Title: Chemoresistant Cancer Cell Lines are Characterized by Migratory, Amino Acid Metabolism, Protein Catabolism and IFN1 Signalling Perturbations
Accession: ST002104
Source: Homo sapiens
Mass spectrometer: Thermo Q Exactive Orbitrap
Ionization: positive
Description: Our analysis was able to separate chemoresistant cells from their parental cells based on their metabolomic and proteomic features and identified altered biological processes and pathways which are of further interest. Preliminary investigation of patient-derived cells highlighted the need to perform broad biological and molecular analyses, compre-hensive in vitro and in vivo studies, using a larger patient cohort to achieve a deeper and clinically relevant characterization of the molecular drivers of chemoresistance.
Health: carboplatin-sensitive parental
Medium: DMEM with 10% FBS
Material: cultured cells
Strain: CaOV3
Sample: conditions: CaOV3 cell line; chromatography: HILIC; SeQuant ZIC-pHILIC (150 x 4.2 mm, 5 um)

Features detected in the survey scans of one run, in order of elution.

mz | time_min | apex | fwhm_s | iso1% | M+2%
174.1126 | 4.46 | 1.6e6 | 5 | - | -
299.1062 | 4.46 | 1.6e6 | 5 | - | -
173.0810 | 4.46 | 1.4e6 | 4 | - | -
647.4591 | 4.46 | 1.2e6 | 12 | - | -
378.1769 | 4.46 | 1.1e6 | 4 | - | -
296.1354 | 4.47 | 1.5e6 | 9 | - | -
190.0532 | 4.47 | 1.3e6 | 7 | - | -
260.1855 | 4.49 | 3.7e6 | 10 | 18 | -
212.1493 | 4.49 | 1.4e6 | 6 | - | -
331.2843 | 4.50 | 5.6e6 | 24 | - | -
359.3155 | 4.50 | 4.9e6 | 24 | 26 | -
377.3455 | 4.50 | 2.6e6 | 24 | - | -
160.0969 | 4.50 | 2.5e6 | 10 | - | -
520.0403 | 4.50 | 2.2e6 | 12 | 39 | 46
768.5929 | 4.50 | 2.0e6 | 36 | - | -
87.5115 | 4.50 | 2.0e6 | 13 | - | -
519.0390 | 4.50 | 2.0e6 | 11 | - | -
269.1383 | 4.50 | 1.9e6 | 9 | - | -
330.1666 | 4.50 | 1.0e6 | 10 | - | -
222.0796 | 4.52 | 1.8e6 | 10 | - | -
721.5924 | 4.52 | 1.1e6 | 8 | - | -
462.8509 | 4.52 | 1.1e6 | 15 | - | -
460.1254 | 4.52 | 1.0e6 | 10 | - | -
517.0406 | 4.53 | 3.4e6 | 10 | - | -
114.0304 | 4.53 | 1.3e6 | 10 | - | -
1215.7042 | 4.53 | 1.1e6 | 7 | - | -
770.6781 | 4.53 | 9.5e5 | 11 | - | -
822.6336 | 4.53 | 9.3e5 | 16 | - | -
478.1076 | 4.55 | 3.5e6 | 11 | 24 | -
315.1746 | 4.55 | 1.0e6 | 39 | - | -
518.0435 | 4.56 | 3.4e6 | 13 | - | -
456.0596 | 4.56 | 1.4e6 | 7 | - | -
341.3054 | 4.56 | 1.3e6 | 17 | - | -
332.2878 | 4.56 | 1.3e6 | 18 | - | -
687.2148 | 4.56 | 1.0e6 | 16 | - | -
355.3684 | 4.56 | 9.6e5 | 31 | - | -
462.3490 | 4.58 | 2.8e6 | 11 | - | -
313.2739 | 4.58 | 1.6e6 | 16 | - | -
268.1487 | 4.58 | 1.4e6 | 14 | - | -
482.2147 | 4.59 | 3.0e6 | 15 | - | -
619.9881 | 4.59 | 1.1e6 | 17 | - | -
170.1177 | 4.61 | 1.3e6 | 14 | - | -
190.1076 | 4.62 | 4.6e6 | 13 | - | -
772.6216 | 4.62 | 4.6e6 | 32 | 55 | -
745.5967 | 4.62 | 2.7e6 | 29 | - | -
87.5116 | 4.62 | 2.0e6 | 23 | - | -
179.0738 | 4.62 | 1.3e6 | 8 | - | -
389.8118 | 4.62 | 1.0e6 | 21 | - | -
158.0813 | 4.64 | 1.4e6 | 9 | - | -
811.6680 | 4.65 | 2.7e6 | 92 | - | -
219.1130 | 4.65 | 2.7e6 | 56 | - | -
172.0969 | 4.65 | 2.5e6 | 27 | - | -
581.9678 | 4.65 | 1.2e6 | 24 | - | -
150.0587 | 4.67 | 2.5e6 | 8 | - | -
790.6217 | 4.67 | 1.8e6 | 72 | - | -
146.0636 | 4.67 | 9.6e5 | 10 | - | -
144.0657 | 4.68 | 5.2e6 | 27 | - | -
579.9690 | 4.68 | 1.1e6 | 24 | - | -
753.4080 | 4.68 | 1.0e6 | 9 | - | -
251.1140 | 4.68 | 9.5e5 | 9 | - | -
171.1129 | 4.70 | 6.3e6 | 75 | 14 | -
751.4091 | 4.70 | 1.9e6 | 36 | - | -
174.0585 | 4.70 | 1.7e6 | 12 | - | -
593.6417 | 4.70 | 1.7e6 | 10 | - | -
395.2153 | 4.70 | 1.6e6 | 12 | - | -
187.0602 | 4.70 | 1.5e6 | 15 | - | -
144.1021 | 4.70 | 1.2e6 | 11 | - | -
181.0692 | 4.70 | 1.1e6 | 15 | - | -
353.2663 | 4.71 | 2.1e6 | 25 | - | -
355.2226 | 4.71 | 1.4e6 | 20 | - | -
104.0708 | 4.71 | 1.2e6 | 58 | - | -
135.1017 | 4.71 | 9.4e5 | 21 | - | -
290.1024 | 4.73 | 2.7e6 | 12 | - | -
381.2975 | 4.73 | 2.4e6 | 30 | 28 | -
752.4064 | 4.73 | 2.2e6 | 32 | - | -
273.0912 | 4.73 | 9.8e5 | 48 | - | -
418.2911 | 4.73 | 9.8e5 | 23 | - | -
105.0337 | 4.74 | 1.1e6 | 15 | - | -
410.1382 | 4.76 | 2.7e6 | 16 | 34 | -
354.1195 | 4.76 | 1.7e6 | 10 | - | -
490.1760 | 4.76 | 9.8e5 | 16 | - | -
615.4035 | 4.79 | 6.0e6 | 22 | 37 | 15
744.5883 | 4.79 | 3.7e6 | 10 | - | -
614.5711 | 4.79 | 2.7e6 | 67 | - | -
816.6394 | 4.79 | 1.6e6 | 77 | - | -
750.4063 | 4.81 | 3.7e6 | 36 | - | -
229.1184 | 4.85 | 1.4e6 | 13 | - | -
349.2645 | 4.87 | 5.1e6 | 34 | 63 | -
141.1136 | 4.87 | 2.5e6 | 73 | - | -
91.0543 | 4.87 | 1.3e6 | 5 | - | -
481.1764 | 4.87 | 1.1e6 | 23 | - | -
174.0762 | 4.88 | 4.1e6 | 12 | - | -
128.0708 | 4.88 | 3.4e6 | 13 | - | -
112.0871 | 4.88 | 2.4e6 | 69 | - | -
233.1133 | 4.88 | 1.9e6 | 12 | - | -
144.9926 | 4.88 | 1.4e6 | 14 | - | -
114.0946 | 4.88 | 1.3e6 | 15 | - | -
145.0020 | 4.91 | 2.0e6 | 8 | - | -
440.1491 | 4.91 | 1.7e6 | 19 | - | -
147.0003 | 4.91 | 9.7e5 | 9 | - | -
813.6834 | 4.93 | 4.5e6 | 109 | - | -
144.9928 | 4.93 | 2.1e6 | 37 | - | -
720.5856 | 4.93 | 1.4e6 | 25 | - | -
114.0373 | 4.93 | 9.4e5 | 52 | - | -
348.7732 | 4.97 | 9.6e5 | 24 | - | -
130.9666 | 4.99 | 2.0e6 | 79 | - | -
91.0542 | 4.99 | 1.2e6 | 6 | - | -
87.5115 | 5.02 | 1.1e6 | 8 | - | -
785.6527 | 5.02 | 1.1e6 | 76 | - | -
128.1071 | 5.02 | 1.0e6 | 54 | - | -
161.0462 | 5.03 | 9.6e5 | 51 | - | -
772.6181 | 5.05 | 2.9e6 | 12 | - | -
144.9729 | 5.06 | 2.3e6 | 97 | - | -
337.1023 | 5.06 | 1.6e6 | 25 | - | -
144.9619 | 5.08 | 2.3e6 | 24 | - | -
144.9978 | 5.08 | 1.7e6 | 37 | - | -
137.0711 | 5.09 | 1.8e6 | 66 | - | -
615.5747 | 5.09 | 1.3e6 | 77 | - | -
211.1442 | 5.09 | 9.3e5 | 48 | - | -
380.1637 | 5.12 | 2.5e6 | 50 | - | -
91.0545 | 5.12 | 2.2e6 | 15 | - | -
114.0946 | 5.12 | 1.9e6 | 7 | - | -
184.0607 | 5.12 | 1.3e6 | 21 | - | -
186.1240 | 5.12 | 1.2e6 | 29 | - | -
234.0772 | 5.15 | 1.7e6 | 53 | - | -
274.2741 | 5.17 | 1.4e6 | 54 | - | -
144.9581 | 5.17 | 1.1e6 | 6 | - | -
356.2792 | 5.17 | 9.7e5 | 18 | - | -
336.1093 | 5.18 | 6.9e6 | 44 | - | -
214.0910 | 5.18 | 3.0e6 | 64 | - | -
144.0480 | 5.18 | 1.5e6 | 32 | - | -
185.1286 | 5.18 | 1.1e6 | 56 | - | -
132.9648 | 5.18 | 9.6e5 | 84 | - | -
471.3539 | 5.18 | 9.6e5 | 11 | - | -
357.0881 | 5.20 | 2.7e6 | 45 | 22 | -
146.0601 | 5.20 | 9.7e5 | 33 | - | -
353.9550 | 5.21 | 9.6e5 | 35 | - | -
353.1358 | 5.23 | 2.4e6 | 30 | - | -
144.9934 | 5.23 | 2.4e6 | 47 | - | -
146.9924 | 5.23 | 1.2e6 | 12 | - | -
176.0706 | 5.24 | 5.4e6 | 53 | - | -
136.0758 | 5.24 | 1.4e6 | 40 | - | -
351.9568 | 5.24 | 1.3e6 | 42 | - | -
246.2427 | 5.24 | 1.1e6 | 55 | - | -
196.8846 | 5.26 | 1.5e6 | 37 | - | -
300.2899 | 5.26 | 9.4e5 | 72 | - | -
161.0792 | 5.27 | 4.6e6 | 41 | - | -
127.0391 | 5.27 | 1.1e6 | 48 | - | -
178.0863 | 5.34 | 2.4e6 | 57 | - | -
91.0546 | 5.34 | 2.1e6 | 27 | - | -
369.2999 | 5.34 | 2.0e6 | 50 | - | -
192.8876 | 5.35 | 5.9e6 | 112 | - | -
212.0869 | 5.35 | 1.0e6 | 34 | - | -
192.1386 | 5.35 | 1.0e6 | 103 | - | -
147.9776 | 5.37 | 1.8e6 | 91 | - | -
772.6272 | 5.38 | 2.7e6 | 58 | - | -
168.1232 | 5.38 | 1.6e6 | 48 | - | -
118.0653 | 5.38 | 1.0e6 | 45 | - | -
121.9663 | 5.40 | 2.9e6 | 77 | - | -
144.9633 | 5.40 | 1.4e6 | 10 | - | -
775.6014 | 5.41 | 1.0e6 | 15 | - | -
224.1282 | 5.43 | 1.0e6 | 68 | - | -
95.0605 | 5.43 | 9.4e5 | 50 | - | -
142.0613 | 5.44 | 1.4e6 | 35 | - | -
162.0585 | 5.44 | 1.4e6 | 24 | - | -
168.0656 | 5.44 | 1.1e6 | 71 | - | -
187.0603 | 5.44 | 1.0e6 | 21 | - | -
213.0989 | 5.46 | 5.0e6 | 75 | 15 | -
190.1076 | 5.46 | 3.5e6 | 40 | - | -
151.0966 | 5.46 | 3.0e6 | 35 | - | -
87.4001 | 5.46 | 1.6e6 | 31 | - | -
138.0664 | 5.46 | 1.5e6 | 30 | - | -
172.0064 | 5.46 | 1.4e6 | 20 | - | -
278.6130 | 5.46 | 1.3e6 | 20 | - | -
376.1014 | 5.46 | 1.2e6 | 31 | - | -
355.1129 | 5.47 | 2.5e6 | 43 | - | -
642.6031 | 5.47 | 1.6e6 | 27 | - | -
123.9645 | 5.47 | 1.6e6 | 49 | - | -
130.0863 | 5.47 | 1.4e6 | 45 | - | -
298.0968 | 5.49 | 4.1e6 | 55 | 12 | -
145.0013 | 5.49 | 2.1e6 | 7 | - | -
147.0008 | 5.49 | 1.0e6 | 27 | - | -
144.9668 | 5.50 | 2.0e6 | 18 | - | -
210.8990 | 5.50 | 9.5e5 | 27 | - | -
145.0295 | 5.52 | 1.1e6 | 31 | - | -
328.8419 | 5.53 | 4.3e6 | 131 | - | -
281.8197 | 5.53 | 3.2e6 | 119 | - | -
145.9794 | 5.53 | 3.1e6 | 81 | - | -
100.0758 | 5.53 | 1.0e6 | 16 | - | -
211.1078 | 5.55 | 5.9e6 | 42 | - | -
404.3371 | 5.55 | 2.7e6 | 92 | - | -
146.9684 | 5.55 | 1.4e6 | 89 | - | -
105.0337 | 5.55 | 1.2e6 | 37 | - | -
389.3170 | 5.55 | 1.0e6 | 30 | - | -
327.8470 | 5.56 | 2.3e6 | 90 | - | -
144.9362 | 5.59 | 9.9e5 | 77 | - | -
144.9942 | 5.61 | 2.5e6 | 52 | - | -
234.9190 | 5.62 | 5.3e6 | 96 | - | -
814.6905 | 5.64 | 1.7e6 | 100 | 44 | -
391.0724 | 5.64 | 9.7e5 | 25 | - | -
739.4200 | 5.65 | 1.3e6 | 33 | - | -
194.8858 | 5.67 | 5.1e6 | 117 | - | -
144.9618 | 5.67 | 1.6e6 | 9 | - | -
705.2250 | 5.68 | 1.4e6 | 33 | - | -
374.7498 | 5.68 | 1.3e6 | 18 | - | -
144.9387 | 5.68 | 1.1e6 | 9 | - | -
432.3687 | 5.68 | 1.1e6 | 26 | - | -
285.8163 | 5.71 | 2.1e6 | 105 | - | -
145.0271 | 5.73 | 9.8e5 | 87 | - | -
325.8490 | 5.74 | 4.3e6 | 132 | - | -
283.8178 | 5.74 | 3.8e6 | 129 | - | -
144.9668 | 5.74 | 1.6e6 | 5 | - | -
174.0222 | 5.74 | 1.5e6 | 17 | - | -
123.0418 | 5.74 | 9.4e5 | 8 | - | -
181.1084 | 5.76 | 2.0e6 | 51 | - | -
375.0984 | 5.77 | 3.4e6 | 59 | - | -
174.0553 | 5.79 | 1.7e6 | 18 | - | -
123.0638 | 5.79 | 1.5e6 | 12 | - | -
409.2927 | 5.81 | 1.1e6 | 45 | - | -
123.0458 | 5.82 | 1.3e6 | 15 | - | -
144.9621 | 5.84 | 2.1e6 | 5 | - | -
123.0392 | 5.84 | 1.4e6 | 8 | - | -
124.0525 | 5.84 | 1.3e6 | 17 | - | -
145.0055 | 5.84 | 1.1e6 | 6 | - | -
416.7793 | 5.85 | 1.9e6 | 103 | - | -
144.9668 | 5.91 | 1.1e6 | 10 | - | -
324.8309 | 5.91 | 1.0e6 | 56 | - | -
414.7812 | 5.93 | 2.6e6 | 115 | - | -
372.7502 | 5.96 | 1.9e6 | 102 | - | -
148.0428 | 5.97 | 9.5e5 | 23 | - | -
370.7535 | 6.03 | 1.1e6 | 71 | - | -
184.0607 | 6.06 | 1.1e6 | 34 | - | -
149.1326 | 6.18 | 2.0e6 | 60 | - | -
123.0642 | 6.18 | 1.1e6 | 15 | - | -
558.4539 | 6.20 | 3.9e6 | 59 | - | -
145.0046 | 6.26 | 1.2e6 | 8 | - | -
144.9626 | 6.26 | 1.1e6 | 9 | - | -
123.0728 | 6.26 | 9.4e5 | 14 | - | -
586.4857 | 6.27 | 6.7e6 | 61 | - | -
744.5946 | 6.29 | 1.7e6 | 30 | - | -
559.4573 | 6.29 | 1.4e6 | 52 | - | -
557.4573 | 6.29 | 1.1e6 | 31 | - | -
412.7831 | 6.30 | 1.5e6 | 98 | - | -
123.0693 | 6.30 | 1.1e6 | 13 | - | -
203.1643 | 6.32 | 4.6e6 | 69 | 16 | -
130.1592 | 6.33 | 1.0e6 | 80 | - | -
417.7748 | 6.35 | 5.4e6 | 110 | - | -
587.4890 | 6.35 | 2.5e6 | 63 | - | -
585.4887 | 6.35 | 1.8e6 | 57 | - | -
123.0645 | 6.36 | 1.5e6 | 12 | - | -
144.9667 | 6.36 | 9.5e5 | 7 | - | -
123.0458 | 6.42 | 1.3e6 | 17 | - | -
144.9937 | 6.50 | 1.4e6 | 8 | - | -
503.7141 | 6.50 | 1.4e6 | 67 | - | -
123.0701 | 6.52 | 1.0e6 | 8 | - | -
145.0013 | 6.53 | 1.0e6 | 5 | - | -
383.2176 | 6.62 | 1.7e6 | 92 | - | -
276.1958 | 6.64 | 1.7e6 | 85 | - | -
772.6244 | 6.65 | 1.2e6 | 27 | - | -
597.6388 | 6.67 | 1.1e6 | 89 | - | -
267.1451 | 6.70 | 1.3e6 | 15 | - | -
144.9940 | 6.71 | 1.1e6 | 14 | - | -
288.2533 | 6.73 | 1.9e6 | 89 | - | -
151.0966 | 6.73 | 1.3e6 | 8 | - | -
506.7080 | 6.80 | 4.9e6 | 92 | 15 | -
591.6440 | 6.80 | 4.3e6 | 76 | - | -
257.1496 | 6.80 | 1.9e6 | 71 | - | -
682.5739 | 6.83 | 2.1e6 | 60 | - | -
589.6456 | 6.83 | 1.7e6 | 68 | - | -
412.3105 | 6.86 | 1.2e6 | 16 | - | -
508.7063 | 6.86 | 1.2e6 | 69 | - | -
773.5036 | 6.86 | 1.1e6 | 39 | - | -
500.7133 | 6.88 | 5.3e6 | 92 | - | -
610.3872 | 6.88 | 1.4e6 | 12 | - | -
220.1908 | 6.89 | 6.4e6 | 71 | 16 | -
413.3070 | 6.89 | 5.0e6 | 18 | 24 | -
167.1432 | 6.89 | 5.0e6 | 65 | - | -
684.5721 | 6.89 | 1.8e6 | 57 | - | -
744.5920 | 6.89 | 1.6e6 | 14 | - | -
430.2611 | 6.91 | 1.1e6 | 16 | - | -
595.6404 | 6.92 | 3.4e6 | 78 | 16 | -
593.6423 | 6.94 | 5.0e6 | 77 | - | -
448.3444 | 6.94 | 3.1e6 | 22 | 25 | -
429.3373 | 6.94 | 1.6e6 | 24 | - | -
195.1230 | 6.94 | 1.4e6 | 25 | - | -
771.5055 | 6.94 | 1.1e6 | 66 | - | -
431.3372 | 6.98 | 2.0e6 | 17 | - | -
480.3091 | 7.00 | 1.2e6 | 32 | - | -
305.1052 | 7.00 | 1.1e6 | 14 | - | -
370.2951 | 7.00 | 1.1e6 | 21 | - | -
494.3248 | 7.01 | 2.6e6 | 39 | - | -
400.2441 | 7.03 | 2.2e6 | 88 | - | -
680.5716 | 7.03 | 1.9e6 | 43 | - | -
468.3086 | 7.04 | 2.4e6 | 15 | - | -
453.2589 | 7.04 | 1.2e6 | 7 | - | -
679.6302 | 7.04 | 1.2e6 | 5 | - | -
701.4935 | 7.06 | 2.0e6 | 11 | 42 | -
243.0876 | 7.06 | 1.7e6 | 8 | - | -
113.3348 | 7.06 | 1.3e6 | 13 | - | -
144.9942 | 7.06 | 1.0e6 | 14 | - | -
300.2903 | 7.06 | 9.9e5 | 10 | - | -
387.2489 | 7.07 | 6.6e6 | 13 | 30 | -
475.3257 | 7.07 | 3.7e6 | 8 | - | -
344.2794 | 7.07 | 2.7e6 | 13 | - | -
244.1906 | 7.07 | 2.5e6 | 11 | - | -
467.3496 | 7.07 | 1.3e6 | 8 | - | -
256.1653 | 7.07 | 1.2e6 | 15 | - | -
326.3778 | 7.09 | 2.1e6 | 5 | - | -
461.8576 | 7.09 | 1.9e6 | 9 | - | -
450.3211 | 7.09 | 1.7e6 | 8 | 43 | -
209.1650 | 7.10 | 3.0e6 | 6 | - | -
272.2337 | 7.10 | 2.0e6 | 5 | - | -
281.1499 | 7.10 | 1.8e6 | 5 | - | -
233.1386 | 7.10 | 1.5e6 | 4 | - | -
905.6787 | 7.10 | 1.4e6 | 8 | 68 | -
524.2992 | 7.10 | 1.4e6 | 9 | - | -
226.1803 | 7.10 | 1.3e6 | 19 | - | -
232.1183 | 7.10 | 1.2e6 | 5 | - | -
231.1702 | 7.10 | 1.0e6 | 6 | - | -
274.1075 | 7.12 | 7.0e6 | 5 | - | -
151.0966 | 7.12 | 5.2e6 | 4 | - | -
239.1391 | 7.12 | 3.6e6 | 16 | - | -
374.1703 | 7.12 | 3.4e6 | 5 | - | -
279.1337 | 7.12 | 3.2e6 | 4 | - | -
403.3055 | 7.12 | 2.1e6 | 5 | - | -
238.0842 | 7.12 | 2.0e6 | 5 | - | -
158.1176 | 7.12 | 1.7e6 | 4 | - | -
332.3312 | 7.12 | 1.6e6 | 9 | - | -
420.3321 | 7.12 | 1.5e6 | 7 | - | -
251.1502 | 7.12 | 1.2e6 | 5 | - | -
222.1128 | 7.12 | 9.4e5 | 4 | - | -
510.1367 | 7.13 | 5.6e6 | 5 | 28 | -
202.0863 | 7.13 | 4.4e6 | 5 | - | -
161.0710 | 7.13 | 3.1e6 | 5 | - | -
201.1124 | 7.13 | 2.7e6 | 4 | - | -
219.1228 | 7.13 | 2.0e6 | 5 | - | -
354.0795 | 7.13 | 1.6e6 | 5 | - | -
377.0450 | 7.13 | 1.6e6 | 9 | - | -
208.0970 | 7.13 | 1.3e6 | 5 | - | -
545.2072 | 7.15 | 6.4e6 | 5 | 30 | -
211.1079 | 7.15 | 5.9e6 | 5 | - | -
252.1442 | 7.15 | 5.8e6 | 5 | - | -
709.1192 | 7.15 | 5.6e6 | 5 | 42 | -
217.1071 | 7.15 | 5.4e6 | 4 | - | -
235.1178 | 7.15 | 5.4e6 | 4 | - | -
726.1463 | 7.15 | 5.3e6 | 5 | 52 | -
243.1340 | 7.15 | 4.9e6 | 5 | - | -
652.1528 | 7.15 | 4.5e6 | 4 | - | -
466.2016 | 7.15 | 4.3e6 | 5 | - | -
236.1857 | 7.15 | 3.9e6 | 5 | - | -
279.0911 | 7.15 | 3.7e6 | 5 | - | -
283.1221 | 7.15 | 3.6e6 | 5 | - | -
91.0546 | 7.15 | 3.4e6 | 5 | - | -
413.2881 | 7.15 | 3.2e6 | 5 | - | -
222.0795 | 7.15 | 3.2e6 | 5 | - | -
313.1187 | 7.15 | 3.0e6 | 4 | - | -
219.1589 | 7.15 | 2.9e6 | 4 | - | -
229.1547 | 7.15 | 2.8e6 | 4 | - | -
273.0905 | 7.15 | 2.5e6 | 6 | - | -
186.1127 | 7.15 | 2.4e6 | 6 | - | -
176.0719 | 7.15 | 2.2e6 | 4 | - | -
160.0969 | 7.15 | 2.2e6 | 9 | - | -
183.1383 | 7.15 | 2.2e6 | 4 | - | -
88.7649 | 7.15 | 2.1e6 | 6 | - | -
123.0216 | 7.15 | 1.9e6 | 7 | - | -
393.2607 | 7.15 | 1.8e6 | 6 | - | -
304.3001 | 7.15 | 1.5e6 | 19 | - | -
268.1181 | 7.15 | 1.3e6 | 4 | - | -
406.2535 | 7.15 | 1.3e6 | 4 | - | -
116.0707 | 7.15 | 9.4e5 | 5 | - | -
174.0547 | 7.16 | 6.6e6 | 4 | - | -
105.0337 | 7.16 | 5.7e6 | 4 | - | -
810.1815 | 7.16 | 5.7e6 | 4 | - | -
277.1182 | 7.16 | 5.2e6 | 5 | - | -
190.0499 | 7.16 | 5.1e6 | 5 | - | -
150.0585 | 7.16 | 4.4e6 | 5 | - | -
237.1346 | 7.16 | 3.7e6 | 6 | - | -
452.1861 | 7.16 | 2.9e6 | 4 | - | -
118.0653 | 7.16 | 2.5e6 | 5 | - | -
206.0848 | 7.16 | 2.2e6 | 5 | - | -
136.0620 | 7.16 | 1.9e6 | 5 | - | -
174.1126 | 7.16 | 1.6e6 | 5 | - | -
188.1285 | 7.16 | 1.5e6 | 4 | - | -
91.0519 | 7.16 | 1.3e6 | 23 | - | -
272.1856 | 7.16 | 1.3e6 | 5 | - | -
380.1746 | 7.16 | 1.3e6 | 5 | - | -
174.0762 | 7.18 | 3.1e6 | 7 | - | -
138.0552 | 7.18 | 2.8e6 | 5 | - | -
247.1082 | 7.18 | 2.5e6 | 4 | - | -
172.0970 | 7.18 | 1.4e6 | 11 | - | -
164.0820 | 7.18 | 1.3e6 | 5 | - | -
323.1060 | 7.18 | 1.2e6 | 10 | - | -
205.0642 | 7.18 | 1.1e6 | 5 | - | -
97.0398 | 7.19 | 5.7e6 | 7 | - | -
168.0898 | 7.19 | 5.2e6 | 6 | - | -
85.0282 | 7.19 | 3.7e6 | 6 | - | -
161.0922 | 7.19 | 3.1e6 | 10 | - | -
128.0707 | 7.19 | 1.7e6 | 8 | - | -
119.0605 | 7.19 | 1.7e6 | 5 | - | -
707.1728 | 7.19 | 1.3e6 | 6 | - | -
